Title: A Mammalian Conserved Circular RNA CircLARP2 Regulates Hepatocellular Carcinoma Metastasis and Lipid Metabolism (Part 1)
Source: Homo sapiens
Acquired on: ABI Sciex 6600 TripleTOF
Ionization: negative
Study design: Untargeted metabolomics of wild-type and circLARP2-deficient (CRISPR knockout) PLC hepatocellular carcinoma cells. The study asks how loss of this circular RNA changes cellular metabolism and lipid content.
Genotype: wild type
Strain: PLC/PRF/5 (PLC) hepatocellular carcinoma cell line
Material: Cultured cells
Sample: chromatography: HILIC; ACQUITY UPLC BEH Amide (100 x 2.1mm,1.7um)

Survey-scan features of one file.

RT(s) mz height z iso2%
514 1425.071 1.3e5 1 -
514 1443.025 1.1e5 - -
514 690.438 9.7e4 - -
515 676.494 1.2e6 1 9
515 804.506 6.6e5 1 -
515 846.597 4.5e5 1 19
515 750.521 4.3e5 1 -
515 900.580 2.7e5 1 -
515 939.525 2.7e5 - -
515 872.491 2.5e5 1 -
515 1513.102 1.1e5 - -
515 1493.066 9.8e4 - -
516 892.603 9.5e5 1 15
516 808.554 3.3e5 1 -
516 1407.726 1.5e5 1 -
517 754.467 8.0e5 1 -
517 1339.739 7.7e5 1 37
517 854.498 3.6e5 1 -
517 814.517 2.0e5 1 -
517 1228.756 1.6e5 - -
517 492.367 1.5e5 - -
517 1466.034 1.5e5 1 -
517 1554.077 1.2e5 1 -
518 765.533 9.0e5 - -
518 1261.723 1.8e5 1 64
518 930.552 1.7e5 - -
518 1516.056 1.7e5 1 -
518 1020.516 1.2e5 - -
518 791.594 9.9e4 - -
518 339.201 9.2e4 - -
519 960.523 4.9e5 1 -
519 924.630 3.6e5 1 -
519 954.505 2.9e5 1 -
519 822.455 2.3e5 - -
519 1013.496 1.7e5 - -
519 1604.096 1.6e5 1 78
519 878.624 1.3e5 - -
520 820.517 8.3e5 - -
520 927.525 8.3e5 1 17
520 1038.662 6.8e5 1 18
520 1152.655 2.6e5 1 -
520 995.512 2.3e5 1 -
520 872.470 1.7e5 - -
520 1022.493 1.5e5 - -
521 821.520 1.2e6 1 14
521 747.568 7.0e5 1 -
521 804.479 6.1e5 1 -
521 854.597 1.9e5 1 -
521 1580.092 1.4e5 - -
521 700.543 1.2e5 - -
521 311.170 1.1e5 - -
521 780.577 1.1e5 - -
522 1293.732 1.5e5 1 -
522 866.454 1.1e5 - -
522 1639.088 1.1e5 1 -
523 759.568 9.2e5 1 14
523 598.507 3.8e5 1 -
523 648.500 2.7e5 1 -
523 699.548 1.6e5 - -
523 796.553 1.3e5 - -
523 552.502 1.1e5 - -
524 732.521 5.2e5 1 -
524 782.537 2.4e5 1 -
524 835.573 1.9e5 - -
524 966.494 1.6e5 - -
524 806.558 1.4e5 1 -
524 1542.075 1.2e5 1 -
524 779.567 9.3e4 - -
525 918.551 6.6e5 1 30
525 898.507 6.0e5 1 -
525 664.422 5.9e5 1 -
525 694.432 4.1e5 1 -
525 792.518 3.5e5 1 20
525 1518.079 2.3e5 1 72
525 634.411 2.3e5 - -
525 986.538 2.2e5 - -
525 935.569 2.0e5 1 -
525 1492.061 1.8e5 1 -
525 721.504 1.8e5 - -
525 960.477 1.8e5 - -
525 786.471 1.6e5 - -
525 1568.093 1.6e5 1 98
525 1603.081 1.4e5 1 -
525 762.920 1.3e5 - -
525 1577.070 1.3e5 1 -
527 831.554 6.1e5 1 -
527 771.521 5.2e5 - -
527 1480.063 3.5e5 1 -
527 892.490 3.2e5 1 -
527 752.501 3.1e5 1 42
527 877.581 2.8e5 - -
527 540.465 2.1e5 1 -
527 1021.527 1.9e5 - -
527 1589.070 1.4e5 1 49
527 1548.049 1.3e5 1 -
527 622.375 1.2e5 - -
527 1001.496 9.2e4 - -
528 939.525 7.5e5 1 -
528 1007.512 1.9e5 - -
528 779.521 1.4e5 - -
528 977.542 1.2e5 - -
528 1586.066 1.1e5 1 -
529 915.526 2.8e5 1 -
529 756.522 2.5e5 1 -
529 819.541 2.3e5 - -
529 742.536 1.4e5 - -
529 1297.768 1.2e5 - -
529 1530.079 1.1e5 - -
530 953.541 7.1e5 1 15
530 843.543 5.0e5 1 -
530 876.578 4.6e5 - -
530 748.492 4.3e5 1 -
530 878.580 3.5e5 - -
530 926.595 1.1e5 - -
531 1177.686 4.7e5 1 27
531 822.534 3.0e5 - -
531 823.548 2.0e5 - -
531 880.535 1.8e5 1 -
531 818.537 1.4e5 - -
531 752.530 1.3e5 - -
531 1099.671 1.3e5 1 -
531 1015.511 1.2e5 - -
531 1022.531 9.8e4 - -
532 965.541 2.1e5 1 -
532 1450.807 1.7e5 1 -
532 815.509 1.5e5 - -
532 956.518 1.4e5 - -
532 690.438 1.2e5 - -
532 860.641 9.1e4 - -
533 856.536 1.2e6 1 -
533 745.504 5.5e5 - -
533 780.482 5.1e5 1 -
533 894.550 4.6e5 1 -
533 706.484 4.1e5 1 -
533 924.524 3.7e5 1 -
533 962.537 1.6e5 1 -
533 768.483 1.5e5 - -
533 1506.076 1.3e5 1 -
533 848.470 1.3e5 - -
533 766.505 1.2e5 - -
534 784.516 1.1e6 1 -
534 524.470 2.9e5 1 -
534 570.476 1.8e5 - -
534 918.505 1.6e5 - -
534 778.519 1.5e5 - -
534 1532.092 1.3e5 1 -
534 780.519 9.9e4 - -
534 986.493 9.4e4 - -
535 766.541 5.1e5 1 20
535 990.602 2.7e5 - -
535 1221.620 1.3e5 - -
535 901.581 1.2e5 - -
535 675.518 9.7e4 - -
536 1198.629 3.2e5 1 -
536 804.578 1.6e5 1 -
536 1786.197 1.5e5 1 -
537 1058.644 1.1e6 1 57
537 804.482 8.6e5 1 -
537 1204.648 7.5e5 1 27
537 1090.653 4.0e5 1 -
537 1085.663 3.7e5 1 -
537 1152.630 3.7e5 1 44
537 618.452 3.0e5 1 -
537 1760.165 2.9e5 1 58
537 872.469 1.7e5 1 -
537 858.570 1.6e5 - -
537 866.453 1.5e5 - -
537 1266.616 1.3e5 - -
537 1158.640 1.2e5 1 -
537 1481.047 1.1e5 - -
537 1121.583 1.0e5 - -
538 1179.741 1.0e6 1 21
538 821.606 5.8e5 1 -
538 1220.613 2.2e5 - -
538 719.449 2.1e5 1 -
538 915.602 2.0e5 - -
538 1171.682 1.9e5 - -
538 1126.630 1.9e5 1 -
538 1798.202 1.3e5 - -
538 1272.634 1.2e5 1 -
539 733.505 3.3e5 1 -
539 1191.774 2.0e5 1 -
539 796.516 1.5e5 - -
539 566.481 1.4e5 - -
539 724.495 1.3e5 - -
539 1247.728 1.3e5 - -
539 1772.239 1.2e5 - -
540 820.553 9.0e5 1 15
540 684.544 7.3e5 1 12
540 735.570 6.1e5 - -
540 810.530 5.0e5 1 -
540 758.537 4.6e5 1 -
540 456.408 1.8e5 - -
541 842.524 8.5e5 1 -
541 841.525 6.2e5 - -
541 864.580 4.7e5 1 27
541 720.522 4.3e5 1 -
541 715.513 4.2e5 1 -
541 680.489 3.3e5 - -
541 902.593 1.7e5 - -
542 927.525 8.0e5 1 -
542 830.497 7.0e5 1 -
542 760.553 4.4e5 1 -
542 491.343 2.6e5 - -
542 716.571 2.5e5 1 -
542 606.380 2.0e5 - -
542 780.578 1.7e5 - -
542 760.495 1.6e5 - -
542 492.345 1.5e5 - -
542 675.547 1.4e5 - -
542 1545.094 1.3e5 - -
542 892.469 1.1e5 - -
543 977.541 6.4e5 1 -
543 772.516 6.2e5 - -
543 550.486 4.7e5 1 -
543 596.491 4.0e5 1 -
543 1581.103 2.2e5 - -
543 784.553 2.2e5 - -
544 986.538 5.2e5 1 -
544 1568.077 4.4e5 1 -
544 794.559 3.8e5 1 -
544 840.534 3.6e5 - -
544 1715.120 3.2e5 1 -
544 1665.101 2.9e5 - -
544 1594.110 2.7e5 1 -
544 1606.110 2.0e5 1 -
544 863.549 1.5e5 - -
545 980.521 4.0e5 1 -
545 1667.109 2.5e5 - -
546 1621.121 5.7e5 1 46
546 1612.121 3.3e5 1 -
547 1465.082 3.4e5 1 -
547 1562.107 2.9e5 1 -
547 846.568 2.3e5 - -
547 1691.118 2.2e5 1 -
547 796.556 1.6e5 - -
548 1518.126 9.0e5 1 49
548 1512.124 4.4e5 - -
548 1491.116 3.3e5 1 -
549 1588.120 8.7e5 1 45
549 877.528 6.2e5 1 -
549 644.468 5.2e5 - -
549 674.514 4.6e5 - -
549 764.557 4.5e5 - -
550 688.494 1.1e6 1 -
550 737.540 1.0e6 1 -
550 694.485 9.5e5 1 -
550 772.589 4.8e5 - -
550 1503.120 4.5e5 - -
550 765.522 3.6e5 - -
550 1529.131 2.6e5 - -
550 217.797 2.0e5 - -
551 674.479 1.0e6 - -
551 724.495 8.0e5 - -
552 747.957 1.1e6 - -
552 822.571 4.8e5 - -
552 1531.157 3.8e5 - -
552 293.176 3.0e5 - -
553 670.484 8.6e5 - -
553 812.526 7.5e5 - -
553 668.468 7.1e5 - -
553 1471.117 4.9e5 - -
554 765.578 5.4e5 - -
554 675.482 4.4e5 - -
554 265.148 3.8e5 - -
554 810.531 3.6e5 - -
554 750.164 3.1e5 - -
554 1522.089 2.8e5 - -
554 659.468 2.5e5 - -
555 1537.101 9.6e5 1 91
555 1540.067 7.4e5 1 101
555 974.606 7.0e5 - -
555 1582.110 6.8e5 1 64
555 937.584 6.3e5 - -
555 944.566 4.5e5 1 -
555 311.020 2.0e5 - -
556 856.513 8.3e5 1 -
556 231.932 6.4e5 - -
557 1638.166 4.4e5 1 -
557 903.524 3.9e5 - -
558 1566.080 8.2e5 - -
558 929.539 3.9e5 - -
558 848.585 3.3e5 - -
559 746.537 4.4e5 - -
559 906.508 3.7e5 - -
559 785.553 2.3e5 - -
560 1576.081 5.8e5 1 -
560 1547.109 2.4e5 - -
561 713.564 1.1e6 - -
561 714.555 9.6e5 1 -
561 734.539 3.6e5 - -
562 953.538 7.7e5 1 -
562 1772.110 6.1e5 1 -
562 717.473 6.0e5 1 -
562 1505.132 5.3e5 1 -
562 777.964 4.9e5 - -
564 900.571 6.6e5 - -
564 1667.118 3.8e5 1 -
565 837.586 8.9e5 - -
565 253.218 2.5e5 - -
566 1643.119 9.0e5 1 51
566 659.516 8.9e5 - -
566 1492.063 6.9e5 - -
566 508.475 4.1e5 - -
566 255.233 1.9e5 - -
567 899.569 9.2e5 - -
567 1070.687 8.7e5 1 -
567 830.498 4.1e5 - -
567 217.787 2.5e5 - -
568 1544.088 4.2e5 1 -
569 1518.080 9.1e5 1 -
569 1493.068 6.7e5 - -
569 673.483 6.3e5 - -
569 726.511 5.8e5 - -
569 758.515 5.3e5 1 -
569 713.498 4.7e5 - -
570 803.137 3.6e5 - -
570 1570.092 3.3e5 1 -
570 920.566 3.2e5 - -
570 281.249 2.5e5 - -
570 871.554 9.3e5 1 -
570 1478.064 7.7e5 1 67
570 743.488 3.5e5 - -
572 864.577 7.2e5 1 -
572 1452.047 5.8e5 1 -
572 1596.112 3.2e5 1 -
572 1555.107 2.1e5 - -
572 856.514 5.7e5 1 -
572 822.568 3.7e5 - -
573 758.539 7.0e5 1 -
573 365.344 3.0e5 - -
573 772.554 2.2e5 - -
573 788.114 1.8e5 - -
574 1578.080 3.7e5 1 -
574 1082.687 2.8e5 - -
575 889.575 1.1e6 - -
575 1566.118 9.3e5 1 64
575 761.581 8.4e5 1 -
575 818.574 4.6e5 - -
575 1505.086 3.9e5 - -
576 902.555 4.9e5 1 -
576 1496.091 3.0e5 - -
576 1624.136 2.5e5 - -
576 1602.097 2.3e5 1 -
577 704.526 9.9e5 1 -
577 534.491 6.9e5 1 -
577 802.137 6.3e5 - -
577 780.579 4.9e5 1 -
577 1481.133 3.6e5 1 53
577 824.584 3.4e5 - -
577 812.582 2.0e5 - -
578 802.964 5.2e5 1 -
578 932.521 3.3e5 - -
578 1476.114 3.1e5 - -
578 1539.147 2.7e5 1 -
579 817.573 6.0e5 - -
579 1449.154 4.2e5 1 -
579 1631.116 2.8e5 1 -
579 1628.120 1.9e5 1 -
579 792.533 1.9e5 - -
580 1502.130 1.1e6 1 42
580 1618.148 6.9e5 1 -
580 863.635 2.5e5 - -
580 536.506 2.1e5 - -
581 812.544 4.8e5 1 -
581 928.571 3.6e5 - -
581 824.545 2.5e5 - -
582 784.553 7.8e5 1 -
582 1388.064 7.6e5 1 34
582 1393.078 3.9e5 1 -
582 1533.162 3.2e5 - -
582 1528.145 3.1e5 1 -
583 1446.058 1.2e6 1 49
583 1586.143 1.1e6 1 61
583 756.483 1.1e6 1 -
583 696.499 7.4e5 - -
583 658.484 5.2e5 - -
583 1377.997 3.6e5 - -
583 1420.044 2.6e5 1 -
583 829.018 2.5e5 1 -
583 1644.160 2.3e5 - -
583 1541.063 1.6e5 - -
583 688.175 1.5e5 - -
584 896.567 1.1e6 1 13
584 761.556 5.9e5 - -
584 807.598 2.8e5 - -
584 818.538 2.7e5 1 -
584 754.542 1.6e5 - -
585 1428.013 5.5e5 1 -
585 1612.158 4.9e5 1 54
585 1646.143 2.5e5 - -
585 723.520 1.8e5 - -
585 253.218 1.5e5 - -
585 823.572 1.4e5 - -
586 1522.092 1.0e6 1 54
586 1496.075 8.5e5 1 105
586 1478.027 5.7e5 1 -
586 806.594 3.4e5 - -
586 937.584 2.6e5 1 -
587 890.592 7.8e5 1 18
